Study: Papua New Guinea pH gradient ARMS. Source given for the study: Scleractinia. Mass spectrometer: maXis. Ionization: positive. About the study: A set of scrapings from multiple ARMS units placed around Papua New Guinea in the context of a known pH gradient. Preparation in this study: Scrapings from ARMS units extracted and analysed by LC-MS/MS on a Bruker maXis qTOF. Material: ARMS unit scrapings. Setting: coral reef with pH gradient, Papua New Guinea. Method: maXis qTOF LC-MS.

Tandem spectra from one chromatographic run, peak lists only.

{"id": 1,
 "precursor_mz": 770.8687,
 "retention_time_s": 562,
 "mass": [158.9658, 226.9520, 227.1306, 227.9471, 294.9418, 295.9416, 315.2378, 362.8556, 362.9269, 362.9845, 363.9482, 364.9310, 381.3392, 400.9035, 422.8702, 425.9904, 429.1428, 430.9176, 432.9193, 441.1154, 490.8869, 497.2260, 498.9060, 500.3641, 502.8960, 542.8776, 550.1636, 560.8254, 566.8965, 570.8760, 578.8447, 582.9026, 583.8881, 676.8811, 702.8639, 768.6983],
 "rel": [30, 100, 8, 10, 7, 8, 7, 7, 71, 10, 7, 11, 9, 7, 8, 7, 7, 43, 9, 8, 7, 7, 7, 8, 8, 8, 10, 6, 11, 8, 7, 7, 7, 7, 6, 7]}

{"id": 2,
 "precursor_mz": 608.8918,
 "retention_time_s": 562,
 "mass": [121.1016, 158.9640, 200.9534, 201.9550, 202.9575, 218.1039, 226.9538, 265.9665, 268.9508, 270.9739, 281.9404, 322.2302, 336.9268, 336.9675, 337.9400, 362.9314, 378.9141, 379.9104, 392.2831, 404.9155, 407.8350, 408.2853, 430.1823, 430.9298, 446.8942, 449.0256, 456.8360, 472.8960, 512.8032, 538.4351, 540.9503, 564.3989, 568.3538, 577.1652, 589.4606, 590.4805],
 "rel": [14, 21, 47, 10, 13, 15, 48, 19, 15, 14, 10, 11, 98, 13, 10, 13, 10, 10, 12, 100, 11, 12, 12, 12, 14, 12, 14, 15, 10, 10, 13, 11, 12, 13, 13, 14]}

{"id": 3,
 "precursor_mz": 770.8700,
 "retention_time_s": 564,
 "mass": [158.9586, 216.9204, 226.9512, 227.9560, 294.9385, 295.9374, 317.9956, 352.8815, 362.9254, 362.9664, 368.1777, 368.2693, 378.9014, 393.3195, 413.2657, 430.8501, 430.9157, 448.8684, 501.1867, 501.4095, 504.9720, 566.8065, 572.8665, 592.3617, 608.8174, 630.8308, 634.5001, 637.2814, 682.8000, 684.8350, 699.4586, 700.5907, 702.8682, 703.4804, 705.2499, 767.4221],
 "rel": [7, 8, 100, 8, 22, 7, 8, 7, 61, 7, 11, 7, 11, 7, 8, 9, 31, 7, 7, 8, 7, 7, 13, 8, 15, 7, 9, 16, 7, 8, 8, 7, 7, 9, 8, 8]}

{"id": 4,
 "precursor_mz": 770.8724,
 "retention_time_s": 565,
 "mass": [158.9655, 226.9506, 289.1454, 294.9408, 315.0379, 362.9290, 367.1459, 379.1126, 404.9197, 413.2676, 430.9138, 431.9274, 432.9207, 498.8306, 498.8974, 499.9187, 500.8853, 502.8704, 507.2446, 511.9034, 515.8827, 566.8233, 566.8907, 568.8911, 633.2902, 637.2831, 638.2983, 700.8410, 702.7654, 702.8787, 703.5148, 704.4811, 722.5501, 728.0761, 733.1004, 767.6012],
 "rel": [15, 74, 13, 14, 15, 40, 10, 11, 12, 14, 100, 10, 12, 12, 34, 37, 12, 12, 11, 16, 15, 13, 14, 14, 13, 12, 10, 12, 12, 11, 11, 10, 10, 13, 11, 15]}

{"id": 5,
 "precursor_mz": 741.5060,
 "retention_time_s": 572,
 "mass": [158.9615, 200.9525, 218.9150, 226.9491, 259.9138, 265.9635, 301.1984, 322.2325, 322.8508, 333.9406, 334.6684, 336.9258, 337.9752, 345.2991, 351.1297, 362.9298, 372.1862, 377.0629, 393.2913, 404.9192, 430.9174, 446.8923, 472.8990, 498.8896, 508.9954, 511.9316, 514.8943, 534.7723, 537.7911, 540.8832, 540.9619, 547.4850, 604.4050, 641.5067, 674.5141, 684.4955],
 "rel": [28, 76, 30, 100, 35, 72, 23, 30, 32, 27, 22, 77, 26, 30, 24, 33, 24, 42, 28, 83, 41, 24, 27, 23, 28, 28, 27, 22, 34, 26, 24, 23, 22, 22, 25, 26]}

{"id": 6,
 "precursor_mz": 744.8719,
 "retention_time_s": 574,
 "mass": [200.9519, 226.9513, 254.8347, 259.9209, 265.9539, 327.2075, 336.9256, 362.9390, 364.9240, 401.9492, 402.9457, 404.9195, 406.9145, 415.2875, 430.9037, 446.8935, 465.3695, 469.8885, 469.9246, 472.9012, 473.9080, 514.8867, 536.8560, 540.8953, 542.2695, 624.8375, 640.8533, 647.9109, 650.8626, 651.8937, 661.3845, 676.8438, 741.4784, 741.5076, 742.4915, 742.6077],
 "rel": [20, 36, 14, 18, 14, 14, 69, 15, 14, 15, 14, 41, 17, 15, 29, 21, 15, 20, 36, 100, 14, 18, 15, 27, 21, 14, 16, 17, 17, 19, 15, 16, 20, 45, 20, 17]}

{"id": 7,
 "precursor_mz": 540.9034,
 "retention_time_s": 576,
 "mass": [129.9880, 150.1243, 158.9627, 174.9511, 192.9387, 200.1677, 200.9514, 201.9569, 226.9539, 227.9521, 265.9678, 335.2547, 336.8454, 382.2241, 385.2494, 397.2161, 454.2766],
 "rel": [10, 13, 20, 8, 11, 10, 100, 5, 23, 7, 11, 12, 7, 10, 10, 10, 8]}

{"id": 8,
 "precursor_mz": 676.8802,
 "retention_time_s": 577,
 "mass": [158.9627, 200.9490, 219.2035, 226.9515, 265.9580, 266.9586, 270.9766, 294.1796, 319.1281, 336.9251, 337.9457, 362.9273, 378.9200, 393.3148, 401.9457, 404.9151, 405.2889, 405.9262, 408.2592, 447.9193, 472.9025, 473.9034, 474.9328, 476.2675, 537.3387, 538.5296, 540.8733, 541.9064, 551.9083, 582.8779, 608.8850, 634.0528, 635.4367, 637.2591, 663.8876, 673.8833],
 "rel": [48, 25, 16, 33, 32, 14, 14, 16, 18, 69, 16, 35, 17, 12, 14, 67, 17, 16, 18, 14, 100, 12, 15, 16, 14, 16, 25, 14, 19, 16, 21, 17, 19, 21, 17, 18]}

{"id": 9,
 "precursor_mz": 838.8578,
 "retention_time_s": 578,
 "mass": [200.9510, 226.9501, 227.9518, 292.9142, 294.9375, 295.9467, 296.9542, 298.8709, 354.8909, 362.9232, 363.9347, 364.9225, 394.8709, 430.8116, 430.9126, 431.9149, 441.2930, 446.8832, 498.8976, 500.9000, 555.3167, 566.8696, 566.9007, 567.8903, 568.9085, 594.9638, 608.8646, 636.7963, 656.0847, 666.8592, 705.2529, 718.8373, 737.8289, 746.2916, 758.4595, 836.6066],
 "rel": [13, 50, 9, 8, 30, 10, 10, 11, 8, 90, 7, 10, 9, 11, 100, 8, 7, 8, 32, 11, 7, 16, 38, 11, 9, 9, 10, 8, 7, 9, 8, 11, 11, 8, 12, 8]}

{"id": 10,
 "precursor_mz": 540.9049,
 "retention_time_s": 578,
 "mass": [129.9840, 134.9976, 139.1097, 158.9587, 197.9717, 200.9492, 202.0641, 210.9380, 226.9469, 227.9458, 242.9317, 252.8771, 253.1494, 263.1738, 264.2759, 265.9642, 268.8444, 268.9489, 310.9186, 333.1332, 336.9326, 339.1648, 360.3178, 378.9196, 382.2003, 455.3669, 466.9746, 482.4370, 483.3860, 497.2853, 499.3289, 539.3560],
 "rel": [9, 9, 10, 6, 3, 100, 5, 5, 10, 10, 10, 7, 4, 10, 6, 11, 6, 3, 8, 10, 7, 5, 6, 8, 11, 8, 7, 6, 8, 5, 7, 11]}

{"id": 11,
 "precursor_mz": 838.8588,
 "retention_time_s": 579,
 "mass": [90.9791, 158.9590, 174.9332, 205.0606, 226.9493, 227.9527, 228.9514, 294.9352, 295.9377, 362.9242, 363.9324, 364.9126, 393.3080, 417.0373, 430.9159, 432.4673, 432.9236, 434.6719, 434.9126, 446.9186, 486.1091, 498.9012, 499.8603, 499.9089, 504.0651, 530.2682, 532.8332, 566.8857, 576.8344, 593.8114, 598.8610, 635.8951, 637.2847, 651.8631, 693.8334, 706.8423],
 "rel": [10, 13, 13, 12, 100, 17, 12, 52, 13, 93, 11, 15, 11, 11, 79, 11, 17, 12, 12, 14, 11, 36, 11, 11, 14, 11, 15, 11, 11, 12, 16, 11, 11, 11, 12, 13]}

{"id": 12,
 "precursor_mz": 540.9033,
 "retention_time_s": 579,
 "mass": [129.9952, 150.1247, 155.0115, 158.9622, 197.9781, 200.9518, 201.9547, 226.9463, 242.9358, 243.9434, 265.9616, 268.9434, 277.1814, 290.1053, 296.9931, 303.1919, 323.1914, 336.9259, 338.2687, 373.3283, 378.9250, 401.3731, 403.1853, 449.2652, 520.1656, 521.3237, 538.6004, 539.3443, 539.3951],
 "rel": [11, 9, 7, 20, 5, 100, 9, 9, 8, 9, 8, 8, 6, 8, 10, 10, 10, 7, 6, 9, 4, 5, 9, 8, 6, 10, 9, 13, 8]}

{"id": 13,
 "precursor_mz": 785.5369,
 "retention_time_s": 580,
 "mass": [158.9664, 174.9411, 200.9491, 226.9478, 242.9172, 243.9450, 260.1872, 294.9285, 306.8973, 308.8808, 349.2461, 357.2695, 362.9341, 378.0190, 378.9162, 379.9203, 380.9150, 393.3015, 407.0349, 422.8818, 430.9138, 443.3076, 443.8819, 443.9294, 447.8869, 498.8907, 511.9193, 515.8806, 526.8366, 583.4302, 651.2864, 666.8311, 721.5588, 781.5238, 783.1214, 783.5113],
 "rel": [38, 30, 37, 87, 27, 27, 40, 41, 34, 37, 40, 27, 27, 27, 100, 54, 27, 35, 36, 26, 47, 27, 25, 71, 31, 25, 24, 31, 26, 29, 45, 31, 32, 29, 31, 27]}

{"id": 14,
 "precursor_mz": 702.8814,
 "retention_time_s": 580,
 "mass": [48.9999, 125.1291, 158.9630, 184.0757, 219.1010, 225.0713, 226.9502, 226.9855, 227.0192, 227.9541, 228.9544, 229.7894, 281.1284, 294.9411, 295.9342, 362.9258, 363.9306, 365.0685, 420.8869, 430.9111, 431.9085, 471.0453, 497.2873, 498.9085, 502.8817, 545.2720, 566.8755, 588.9523, 593.8502, 614.8434, 636.3218, 637.2878, 645.4511, 677.8226, 685.2784, 699.4908],
 "rel": [3, 4, 22, 5, 3, 3, 100, 4, 3, 12, 5, 4, 4, 10, 4, 35, 8, 4, 4, 14, 4, 4, 3, 3, 3, 5, 3, 3, 3, 4, 8, 5, 3, 4, 3, 3]}

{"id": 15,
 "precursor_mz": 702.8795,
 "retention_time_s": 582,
 "mass": [90.9749, 158.9605, 217.0992, 226.9500, 226.9979, 227.9561, 228.9632, 229.7348, 230.9339, 261.0673, 294.9383, 295.9407, 296.9431, 298.9097, 309.1674, 332.6730, 352.9075, 360.2585, 362.8469, 362.9276, 363.9335, 364.9349, 375.9319, 428.8035, 430.9110, 430.9574, 546.8665, 557.8818, 566.7969, 574.7753, 589.8309, 634.8594, 638.3006, 700.4905, 700.6327, 700.7012],
 "rel": [6, 4, 4, 100, 4, 5, 4, 4, 5, 5, 20, 5, 5, 4, 5, 4, 5, 5, 4, 26, 4, 6, 5, 5, 12, 4, 4, 6, 4, 5, 4, 4, 4, 4, 4, 4]}

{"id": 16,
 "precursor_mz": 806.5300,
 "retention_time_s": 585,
 "mass": [158.9617, 219.1675, 226.9457, 227.9478, 265.9540, 288.8947, 294.9883, 362.9204, 364.9104, 386.2293, 393.2859, 401.9291, 404.9162, 425.3425, 430.9127, 446.9034, 463.8781, 469.9317, 498.8956, 515.9092, 532.8570, 537.4247, 566.8605, 566.9135, 605.9157, 606.1558, 634.8860, 671.2387, 671.2954, 672.3044, 672.8484, 742.7822, 746.5621, 787.8635, 803.5692, 804.5756],
 "rel": [63, 59, 100, 70, 47, 48, 44, 82, 44, 64, 59, 70, 74, 49, 54, 66, 47, 49, 68, 49, 68, 61, 52, 71, 69, 46, 80, 55, 52, 45, 45, 76, 57, 48, 59, 60]}

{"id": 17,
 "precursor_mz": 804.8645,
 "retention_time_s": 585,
 "mass": [151.1472, 158.9678, 219.1705, 226.9476, 279.1714, 281.2236, 294.9439, 299.0769, 336.9193, 362.9203, 374.8659, 379.8880, 430.9077, 431.9145, 448.8999, 469.3292, 469.9244, 472.8832, 498.8977, 530.8519, 535.3367, 566.8672, 567.8940, 600.8608, 634.8726, 670.7490, 676.8863, 692.7813, 702.8644, 706.8540, 770.8615, 772.8591, 786.8527, 801.5752, 802.5559, 802.6461],
 "rel": [22, 22, 28, 100, 20, 20, 23, 28, 22, 35, 19, 24, 39, 25, 22, 19, 20, 20, 30, 22, 19, 19, 23, 24, 18, 20, 23, 20, 24, 19, 20, 19, 22, 22, 22, 21]}

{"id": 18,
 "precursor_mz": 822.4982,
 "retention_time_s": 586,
 "mass": [150.1310, 158.9624, 200.9546, 208.1373, 215.9852, 226.9516, 227.9495, 247.2464, 312.9073, 362.9125, 393.2921, 416.8802, 456.3049, 472.9009, 498.9008, 521.2568, 531.8930, 537.9228, 550.9296, 566.8731, 568.4202, 603.3315, 608.8840, 623.2573, 624.8483, 634.8727, 734.9485, 744.8579, 752.5552, 755.4789, 763.5965, 770.7846, 791.8398, 812.1063, 818.8068, 819.6292],
 "rel": [24, 42, 40, 26, 22, 100, 59, 31, 30, 21, 31, 23, 20, 19, 22, 24, 21, 36, 27, 31, 22, 25, 41, 24, 25, 32, 22, 32, 20, 21, 24, 20, 21, 22, 20, 24]}

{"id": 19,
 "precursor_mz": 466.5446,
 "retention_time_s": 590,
 "mass": [90.9827, 123.0850, 129.9829, 158.9589, 175.1413, 213.1618, 213.1822, 218.1095, 226.9493, 230.9253, 239.1263, 267.1287, 270.3096, 329.2376, 334.1635, 384.3918, 397.2929, 399.1794, 405.0941, 425.3412, 447.3734, 464.3013],
 "rel": [21, 61, 46, 33, 50, 48, 25, 60, 100, 54, 45, 39, 52, 45, 32, 52, 37, 32, 62, 30, 34, 35]}

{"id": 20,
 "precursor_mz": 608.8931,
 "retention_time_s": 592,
 "mass": [107.9660, 116.0549, 129.9866, 135.0009, 142.9370, 158.9568, 200.9528, 200.9978, 201.9491, 226.9517, 230.9351, 243.9397, 265.9564, 270.9802, 283.2658, 285.1078, 294.9365, 302.2304, 336.9250, 337.8557, 347.2604, 354.1816, 362.9364, 378.9071, 404.9124, 442.8820, 446.9016, 447.9138, 473.4387, 474.8211, 485.2600, 497.4756, 503.3300, 514.9111, 569.4663, 606.4213],
 "rel": [7, 8, 9, 7, 6, 10, 100, 9, 7, 35, 5, 6, 5, 5, 7, 6, 7, 5, 10, 8, 6, 5, 15, 5, 7, 6, 5, 7, 5, 5, 6, 8, 5, 5, 8, 6]}

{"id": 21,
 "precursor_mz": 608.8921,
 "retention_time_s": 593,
 "mass": [90.9733, 142.9367, 152.1458, 158.9643, 159.1120, 161.0155, 174.9387, 200.9519, 201.0467, 201.9521, 203.0935, 226.9530, 230.9315, 249.1577, 265.9644, 268.9568, 321.0664, 329.1728, 336.9219, 336.9710, 338.9313, 341.2001, 362.9236, 381.2186, 384.7316, 420.8629, 432.9356, 434.8904, 446.9079, 542.7707, 563.1321, 569.4738, 582.8639, 605.6212, 606.4002, 607.3317],
 "rel": [5, 10, 5, 12, 6, 7, 7, 100, 6, 7, 7, 26, 5, 7, 5, 6, 7, 5, 11, 6, 6, 7, 11, 7, 7, 8, 7, 6, 6, 7, 5, 7, 5, 5, 5, 6]}

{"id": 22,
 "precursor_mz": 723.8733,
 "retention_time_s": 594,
 "mass": [158.9619, 226.9508, 227.9440, 244.9192, 267.9590, 285.9444, 317.9714, 336.9417, 344.9121, 362.9402, 366.1839, 381.1797, 381.3103, 386.2360, 404.9301, 430.9036, 472.9006, 540.8877, 545.3470, 584.2773, 603.8300, 608.9120, 634.8575, 634.8926, 655.4664, 659.2628, 661.8510, 666.3438, 676.8777, 677.8752, 685.4095, 685.4472, 685.5449, 689.9081, 721.4832, 721.5747],
 "rel": [20, 100, 13, 11, 13, 19, 12, 14, 18, 21, 15, 19, 13, 12, 19, 19, 26, 12, 11, 14, 19, 11, 12, 12, 14, 13, 14, 11, 23, 11, 14, 12, 14, 11, 12, 14]}

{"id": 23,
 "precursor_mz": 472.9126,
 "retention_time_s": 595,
 "mass": [106.9457, 135.0018, 153.0098, 158.9626, 197.9682, 198.9720, 200.9491, 226.9468, 242.9341, 265.9504, 383.1568, 410.0489, 410.2665, 411.2305, 429.2543, 471.3358],
 "rel": [17, 16, 12, 17, 20, 14, 100, 21, 13, 13, 12, 11, 6, 11, 10, 18]}

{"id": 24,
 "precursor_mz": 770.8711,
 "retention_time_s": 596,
 "mass": [90.9744, 158.9613, 165.1671, 226.9480, 227.7890, 227.9554, 232.9088, 265.9616, 294.8513, 294.9409, 295.9510, 316.1722, 336.9307, 338.1054, 362.9254, 363.9258, 364.9336, 401.9305, 405.8966, 411.1581, 430.9113, 432.9047, 432.9449, 432.9902, 433.0357, 467.2143, 486.3603, 495.5635, 498.9051, 503.5256, 526.2440, 566.9131, 611.4833, 631.8273, 639.7610, 702.8664],
 "rel": [6, 13, 6, 100, 5, 9, 6, 5, 6, 22, 5, 5, 9, 5, 99, 8, 7, 5, 5, 5, 29, 9, 5, 5, 5, 6, 6, 6, 14, 5, 6, 7, 7, 8, 7, 5]}

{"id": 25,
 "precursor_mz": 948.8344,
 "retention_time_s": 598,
 "mass": [226.9543, 227.9504, 294.9431, 315.1922, 336.9240, 341.0132, 362.9256, 401.9287, 404.9147, 430.9182, 446.8905, 472.8884, 498.9036, 536.7837, 537.9879, 540.8809, 550.1969, 566.8940, 582.4037, 591.2455, 608.8904, 629.4144, 647.9279, 673.9027, 676.8730, 678.8787, 744.8467, 809.8016, 809.8658, 812.8395, 812.8575, 814.8613, 815.4011, 845.3361, 846.4185, 856.7911],
 "rel": [100, 14, 12, 13, 13, 14, 16, 15, 13, 13, 12, 12, 18, 17, 16, 32, 16, 12, 13, 11, 21, 13, 19, 12, 23, 23, 26, 12, 18, 20, 23, 12, 16, 17, 12, 15]}

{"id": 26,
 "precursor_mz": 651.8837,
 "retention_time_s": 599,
 "mass": [106.9528, 129.9841, 158.9650, 164.9153, 174.9503, 200.9465, 226.9519, 239.9550, 242.9320, 243.9426, 244.9504, 245.0190, 262.8428, 263.0622, 265.9613, 268.9471, 291.1145, 293.1441, 294.9267, 310.9341, 361.3860, 362.9426, 365.1298, 373.1905, 378.9157, 379.9257, 394.8929, 404.9221, 427.1659, 430.9131, 446.9109, 450.7435, 472.9181, 473.8404, 636.5135, 650.2796],
 "rel": [15, 11, 13, 12, 16, 27, 100, 15, 15, 16, 12, 19, 11, 12, 11, 24, 11, 14, 17, 13, 14, 12, 14, 13, 13, 14, 17, 15, 12, 17, 14, 12, 14, 12, 12, 12]}

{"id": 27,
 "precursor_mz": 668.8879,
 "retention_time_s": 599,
 "mass": [158.9648, 200.9521, 217.0998, 226.9491, 227.9501, 234.1881, 242.9207, 262.8912, 265.9624, 271.9844, 294.9424, 327.8851, 331.9446, 336.9053, 362.9259, 394.8853, 424.1766, 430.9086, 433.8887, 434.8966, 439.1862, 451.8639, 463.8643, 465.2241, 465.9155, 488.8869, 498.8947, 499.9010, 540.8992, 544.8314, 554.8132, 566.8948, 567.8986, 570.8472, 601.0018, 634.8846],
 "rel": [15, 9, 12, 100, 11, 10, 10, 10, 19, 9, 11, 9, 8, 11, 12, 12, 8, 30, 11, 10, 8, 9, 11, 14, 10, 9, 21, 10, 20, 9, 9, 22, 9, 11, 14, 15]}

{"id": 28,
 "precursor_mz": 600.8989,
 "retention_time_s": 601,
 "mass": [158.9691, 226.9483, 227.9550, 239.9600, 242.9226, 264.9268, 265.1406, 294.9391, 326.0230, 347.2764, 362.9195, 366.8795, 392.8844, 396.8848, 396.9422, 400.8416, 404.9081, 412.8885, 430.9081, 431.9155, 432.9088, 462.8853, 473.3833, 477.1624, 498.8991, 521.3083, 521.3492, 522.3312, 536.3377, 564.1028, 564.1453, 566.8903, 570.3690, 596.9951, 598.3817, 598.4742],
 "rel": [18, 100, 10, 12, 10, 10, 12, 7, 13, 8, 37, 11, 9, 11, 16, 10, 7, 7, 17, 8, 9, 12, 8, 8, 7, 10, 11, 11, 11, 9, 7, 7, 11, 7, 10, 8]}

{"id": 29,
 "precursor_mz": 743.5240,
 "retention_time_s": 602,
 "mass": [107.9697, 128.9557, 158.9642, 200.9491, 216.9264, 226.9498, 227.9556, 265.9625, 270.9735, 336.9261, 336.9683, 337.9318, 362.9352, 401.9504, 404.9161, 404.9974, 413.2982, 415.9201, 444.8507, 472.8133, 472.9019, 472.9734, 474.9058, 499.9044, 582.8716, 583.8962, 584.7719, 607.3502, 643.1017, 660.8057, 676.3721, 704.3360, 710.0519, 725.4382, 741.5499, 741.7721],
 "rel": [22, 23, 18, 95, 20, 100, 21, 48, 25, 86, 30, 31, 26, 20, 71, 21, 23, 21, 19, 22, 28, 20, 19, 21, 19, 21, 25, 19, 21, 23, 22, 21, 20, 21, 20, 19]}

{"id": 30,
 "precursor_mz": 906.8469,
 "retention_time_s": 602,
 "mass": [158.9652, 173.0770, 226.9488, 242.9232, 294.9378, 362.9258, 364.9389, 366.2899, 421.8794, 428.2022, 430.9168, 430.9866, 431.9169, 434.2900, 447.9118, 464.8712, 472.9041, 498.9134, 499.9222, 566.8921, 567.2664, 567.8970, 569.8669, 584.9644, 598.8460, 624.8467, 634.8801, 637.3208, 641.8506, 685.4863, 702.8684, 703.8449, 744.8378, 772.5361, 783.6556, 904.7791],
 "rel": [25, 17, 70, 12, 18, 50, 10, 11, 10, 14, 100, 10, 30, 15, 17, 11, 13, 50, 16, 50, 12, 13, 10, 11, 11, 13, 35, 13, 11, 13, 10, 12, 12, 15, 10, 13]}
